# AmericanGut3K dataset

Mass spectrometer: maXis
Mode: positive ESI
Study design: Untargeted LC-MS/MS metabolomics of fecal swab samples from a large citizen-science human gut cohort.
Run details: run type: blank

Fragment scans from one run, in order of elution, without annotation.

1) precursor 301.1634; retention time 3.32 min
(130.922,6)
(137.048,7)
(145.071,7)
(165.072,5)
(167.955,9)
(202.967,4)
(212.950,17)
(229.071,6)
(230.990,8)
(235.967,10)
(236.961,8)
(238.962,5)
(255.157,11)
(257.026,7)
(267.165,4)
(279.033,8)
(283.055,5)
(285.125,9)
(288.928,4)
(292.156,5)
(299.147,9)
(299.184,9)
(301.161,100)

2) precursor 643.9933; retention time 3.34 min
(173.057,83)
(232.946,80)
(244.863,54)
(247.082,77)
(270.921,66)
(275.037,63)
(285.105,57)
(321.120,57)
(387.191,60)
(395.030,63)
(404.912,97)
(435.982,89)
(440.970,94)
(445.154,54)
(447.029,69)
(450.156,86)
(459.240,100)
(477.239,57)
(501.993,57)
(502.686,86)
(577.952,60)
(585.983,71)
(586.929,91)
(600.999,60)
(622.063,74)
(623.178,71)
(641.013,77)
(641.487,86)

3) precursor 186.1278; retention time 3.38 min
(77.007,13)
(82.071,11)
(85.098,9)
(93.035,8)
(97.015,8)
(98.970,10)
(114.971,10)
(120.984,14)
(124.039,9)
(127.093,8)
(145.080,7)
(145.106,18)
(163.115,100)
(163.952,5)
(179.937,11)
(179.986,9)
(181.127,66)
(182.128,20)
(186.129,7)

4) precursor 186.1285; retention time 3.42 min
(90.940,5)
(95.015,9)
(98.123,6)
(107.053,5)
(119.975,4)
(126.973,5)
(127.090,9)
(128.955,6)
(135.080,5)
(145.106,14)
(155.981,4)
(163.075,7)
(163.116,100)
(163.951,7)
(164.052,8)
(167.015,6)
(181.089,5)
(181.124,45)

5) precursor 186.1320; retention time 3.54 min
(75.026,26)
(107.053,7)
(114.974,5)
(121.068,4)
(127.092,13)
(128.952,5)
(144.092,9)
(145.105,23)
(145.933,5)
(146.106,5)
(147.082,10)
(152.124,8)
(163.115,100)
(165.109,8)
(167.105,7)
(169.122,5)
(181.126,52)
(181.946,6)
(182.122,5)
(186.132,26)

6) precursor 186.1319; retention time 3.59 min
(75.026,6)
(79.021,5)
(89.041,5)
(99.062,5)
(107.041,5)
(114.974,4)
(115.063,8)
(127.076,6)
(127.094,27)
(128.952,6)
(131.976,4)
(145.105,19)
(146.110,6)
(146.959,7)
(148.087,8)
(157.102,5)
(162.005,4)
(162.998,5)
(163.116,100)
(163.931,4)
(164.114,10)
(165.111,5)
(169.115,6)
(181.127,74)
(181.951,10)
(182.123,4)
(183.803,4)
(186.130,35)

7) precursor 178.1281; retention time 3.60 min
(91.056,31)
(107.953,22)
(119.046,100)
(123.116,30)
(141.050,33)
(142.964,31)
(154.942,19)
(155.973,21)
(158.969,34)
(161.094,35)
(168.049,34)

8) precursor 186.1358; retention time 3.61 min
(75.027,25)
(76.030,14)
(77.004,13)
(79.020,19)
(85.047,9)
(93.039,10)
(97.032,10)
(107.050,18)
(111.050,9)
(113.018,10)
(121.067,8)
(127.094,16)
(128.958,7)
(129.092,5)
(139.010,9)
(145.107,18)
(145.954,5)
(146.956,6)
(161.089,6)
(163.115,85)
(164.115,20)
(165.105,6)
(169.908,10)
(179.979,8)
(181.126,100)
(181.956,19)
(182.130,10)

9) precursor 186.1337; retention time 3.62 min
(77.007,6)
(93.031,5)
(121.064,8)
(127.077,7)
(127.095,17)
(145.105,25)
(163.115,100)
(164.118,15)
(167.022,7)
(173.072,7)
(181.082,5)
(181.124,77)
(181.953,18)
(182.129,5)

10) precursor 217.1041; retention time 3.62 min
(81.071,8)
(126.972,7)
(141.000,6)
(146.062,8)
(151.934,6)
(183.089,8)
(186.934,7)
(190.140,6)
(196.128,7)
(202.955,6)
(203.061,10)
(211.010,8)
(212.954,9)
(215.077,12)
(217.102,100)

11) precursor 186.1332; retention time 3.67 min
(79.022,16)
(89.043,13)
(93.037,15)
(97.062,9)
(108.050,8)
(121.066,9)
(127.096,15)
(128.095,9)
(135.938,9)
(136.952,6)
(139.076,6)
(145.106,34)
(149.008,7)
(156.080,5)
(157.030,6)
(161.947,6)
(162.971,6)
(163.117,100)
(164.115,13)
(170.800,5)
(181.122,53)
(181.951,13)
(183.133,8)
(186.133,21)

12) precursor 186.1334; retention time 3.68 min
(77.006,6)
(95.018,6)
(99.063,12)
(100.994,6)
(127.097,6)
(145.104,19)
(161.098,8)
(161.943,4)
(163.116,100)
(164.118,14)
(175.948,5)
(179.982,5)
(180.013,6)
(181.127,22)
(186.131,18)

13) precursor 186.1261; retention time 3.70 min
(79.022,16)
(93.021,4)
(93.038,19)
(95.015,5)
(105.933,5)
(107.052,5)
(113.031,5)
(121.070,4)
(122.072,4)
(123.078,5)
(124.087,6)
(127.093,25)
(136.048,6)
(145.104,10)
(147.083,5)
(158.107,4)
(163.115,100)
(164.115,13)
(179.952,4)
(181.015,5)
(181.100,7)
(181.127,55)
(181.950,11)

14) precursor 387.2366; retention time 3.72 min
(125.098,5)
(136.011,6)
(149.024,6)
(167.022,6)
(171.028,4)
(181.099,9)
(197.156,7)
(200.005,7)
(229.052,6)
(237.890,7)
(252.883,7)
(267.196,6)
(270.072,9)
(275.200,4)
(294.935,8)
(305.157,7)
(331.148,6)
(364.101,4)
(367.199,9)
(384.397,8)
(385.210,11)
(385.292,5)
(387.233,100)

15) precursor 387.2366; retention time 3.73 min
(95.087,3)
(121.035,4)
(147.070,4)
(167.022,3)
(173.098,3)
(185.100,6)
(215.960,3)
(232.980,4)
(242.109,5)
(242.134,3)
(257.196,4)
(268.149,5)
(291.202,3)
(299.105,4)
(314.957,3)
(318.171,4)
(332.919,4)
(340.037,3)
(341.003,5)
(343.960,3)
(350.989,3)
(365.949,5)
(369.120,3)
(385.188,3)
(385.228,3)
(385.291,7)
(385.344,5)
(387.233,100)

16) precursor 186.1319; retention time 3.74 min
(76.026,11)
(93.036,8)
(95.015,8)
(99.057,5)
(117.981,18)
(121.064,8)
(127.095,16)
(128.095,6)
(145.107,25)
(146.105,6)
(153.097,6)
(160.122,4)
(161.098,7)
(163.002,6)
(163.115,100)
(163.942,7)
(180.862,5)
(181.127,95)
(181.159,5)
(181.953,13)
(182.124,4)
(183.131,8)
(186.135,6)

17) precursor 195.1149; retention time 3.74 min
(77.037,3)
(89.062,5)
(105.978,9)
(113.095,5)
(118.956,4)
(123.017,6)
(123.079,4)
(125.038,5)
(135.044,17)
(137.035,4)
(143.001,3)
(149.924,3)
(156.141,4)
(167.085,4)
(167.145,4)
(177.107,3)
(190.964,4)
(190.990,4)
(195.115,100)

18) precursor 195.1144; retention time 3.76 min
(106.126,6)
(119.953,5)
(137.039,8)
(137.091,5)
(139.033,3)
(151.073,4)
(154.961,4)
(163.110,4)
(177.106,8)
(182.118,5)
(182.799,9)
(193.074,5)
(195.113,100)

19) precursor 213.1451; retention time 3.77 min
(84.961,6)
(95.012,7)
(116.008,9)
(125.987,6)
(144.001,17)
(152.021,11)
(153.086,9)
(154.120,7)
(155.973,13)
(162.006,13)
(172.958,9)
(178.095,8)
(193.926,7)
(193.993,8)
(195.075,6)
(195.114,7)
(213.147,100)

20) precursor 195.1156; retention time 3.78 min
(89.058,11)
(107.959,5)
(125.037,13)
(128.049,10)
(130.047,5)
(135.043,11)
(142.983,7)
(167.095,8)
(190.987,4)
(195.114,100)

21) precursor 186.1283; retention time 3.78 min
(93.038,5)
(95.016,7)
(102.017,7)
(110.010,6)
(127.091,7)
(145.101,5)
(159.005,7)
(163.116,100)
(181.126,44)
(181.954,6)
(186.131,27)

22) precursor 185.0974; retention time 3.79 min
(75.024,10)
(77.004,8)
(79.020,9)
(99.967,6)
(105.936,8)
(107.051,17)
(117.980,6)
(119.962,7)
(123.120,7)
(127.094,10)
(128.935,8)
(145.102,12)
(159.970,5)
(162.008,5)
(163.116,100)
(168.908,10)
(179.974,10)
(181.124,38)
(183.077,8)
(185.096,13)

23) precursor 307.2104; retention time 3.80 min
(99.044,6)
(120.997,9)
(137.968,8)
(153.002,16)
(171.016,53)
(179.969,8)
(186.019,15)
(202.096,6)
(206.127,7)
(221.103,6)
(222.121,5)
(223.119,24)
(224.169,10)
(227.207,6)
(228.000,12)
(235.213,8)
(240.113,18)
(241.000,9)
(255.091,5)
(265.106,8)
(267.108,6)
(281.102,11)
(289.186,7)
(303.903,5)
(305.148,18)
(307.214,100)

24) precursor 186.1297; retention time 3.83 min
(75.026,4)
(93.037,7)
(127.095,8)
(145.103,23)
(163.115,100)
(181.127,37)
(186.128,21)

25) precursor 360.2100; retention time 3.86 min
(139.078,9)
(142.947,12)
(147.952,16)
(148.123,10)
(217.072,12)
(228.915,14)
(242.933,11)
(252.928,9)
(269.084,9)
(271.172,10)
(274.093,11)
(290.998,10)
(293.189,8)
(313.203,24)
(314.208,23)
(337.207,11)
(343.271,9)
(357.948,14)
(360.208,100)

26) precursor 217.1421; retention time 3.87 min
(81.071,34)
(118.921,13)
(135.116,19)
(145.102,20)
(153.129,57)
(177.003,21)
(184.958,38)
(186.926,22)
(194.946,24)
(195.034,32)
(203.056,15)
(212.951,36)
(217.141,100)

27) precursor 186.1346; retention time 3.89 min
(75.028,8)
(77.005,5)
(93.039,5)
(95.016,5)
(99.062,4)
(107.052,5)
(127.094,9)
(145.103,21)
(163.117,100)
(164.113,4)
(181.126,65)
(181.953,7)
(182.124,7)
(186.133,18)

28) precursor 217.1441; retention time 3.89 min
(95.085,32)
(146.040,52)
(153.978,33)
(166.948,37)
(182.964,40)
(189.963,28)
(194.932,42)
(201.865,40)
(213.968,53)
(217.145,100)

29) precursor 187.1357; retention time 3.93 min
(75.022,22)
(77.006,7)
(83.087,6)
(95.017,6)
(113.962,8)
(114.972,12)
(125.060,8)
(127.090,6)
(128.092,15)
(141.131,8)
(145.104,31)
(146.110,6)
(154.075,7)
(159.965,6)
(163.117,100)
(163.940,7)
(164.122,8)
(164.968,8)
(166.972,6)
(181.127,33)
(181.976,7)
(182.128,5)

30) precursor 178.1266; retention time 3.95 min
(91.056,8)
(115.999,7)
(119.049,15)
(135.929,4)
(136.887,4)
(154.948,9)
(155.977,5)
(178.123,100)
